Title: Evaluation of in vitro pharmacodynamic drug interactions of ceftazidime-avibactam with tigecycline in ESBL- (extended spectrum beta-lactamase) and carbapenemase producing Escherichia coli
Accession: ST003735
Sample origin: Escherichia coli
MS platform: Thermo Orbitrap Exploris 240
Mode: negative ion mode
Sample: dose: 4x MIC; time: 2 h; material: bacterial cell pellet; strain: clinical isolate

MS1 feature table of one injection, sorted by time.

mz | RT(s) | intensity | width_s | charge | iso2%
732.518 | 57 | 9.6e4 | 6 | - | -
390.181 | 58 | 1.1e5 | 11 | - | -
136.863 | 58 | 1.0e5 | 6 | - | -
96.970 | 58 | 9.0e4 | 8 | - | -
243.172 | 61 | 1.4e5 | 10 | - | -
776.552 | 61 | 8.9e4 | 3 | - | -
62.022 | 61 | 8.8e4 | 24 | - | -
340.188 | 61 | 5.3e5 | 9 | 1 | -
199.109 | 61 | 7.2e4 | 19 | - | -
171.103 | 62 | 7.0e5 | 13 | - | -
376.165 | 62 | 4.0e5 | 11 | 1 | 28
249.136 | 62 | 3.0e5 | 26 | 1 | -
156.991 | 62 | 2.4e5 | 24 | - | -
403.184 | 62 | 1.9e5 | 7 | 1 | -
340.119 | 62 | 1.1e5 | 8 | - | -
314.209 | 62 | 7.8e4 | 8 | - | -
141.017 | 63 | 9.3e5 | 4 | - | -
136.892 | 65 | 3.8e5 | 16 | - | -
201.000 | 65 | 8.6e4 | 9 | - | -
165.023 | 66 | 2.8e5 | 13 | - | -
135.895 | 66 | 1.3e5 | 12 | - | -
251.059 | 66 | 8.3e4 | 3 | - | -
134.895 | 67 | 1.2e6 | 6 | - | -
390.240 | 67 | 1.3e5 | 4 | - | -
375.249 | 67 | 9.2e4 | 3 | - | -
158.939 | 67 | 8.0e4 | 12 | - | -
61.018 | 68 | 2.1e6 | 3 | - | -
171.832 | 68 | 1.5e5 | 3 | - | -
223.029 | 69 | 7.9e4 | 25 | - | -
134.895 | 69 | 1.1e6 | 4 | - | -
171.103 | 70 | 5.5e5 | 4 | - | -
169.834 | 70 | 3.9e5 | 9 | - | -
167.837 | 71 | 4.5e5 | 9 | - | -
338.198 | 71 | 1.0e5 | 8 | - | -
106.041 | 71 | 2.1e6 | 2 | - | -
83.025 | 72 | 7.9e5 | 6 | - | -
235.122 | 72 | 1.5e5 | 24 | - | -
155.002 | 73 | 8.0e5 | 7 | - | -
194.906 | 73 | 2.4e5 | 9 | - | -
171.832 | 73 | 1.6e5 | 6 | - | -
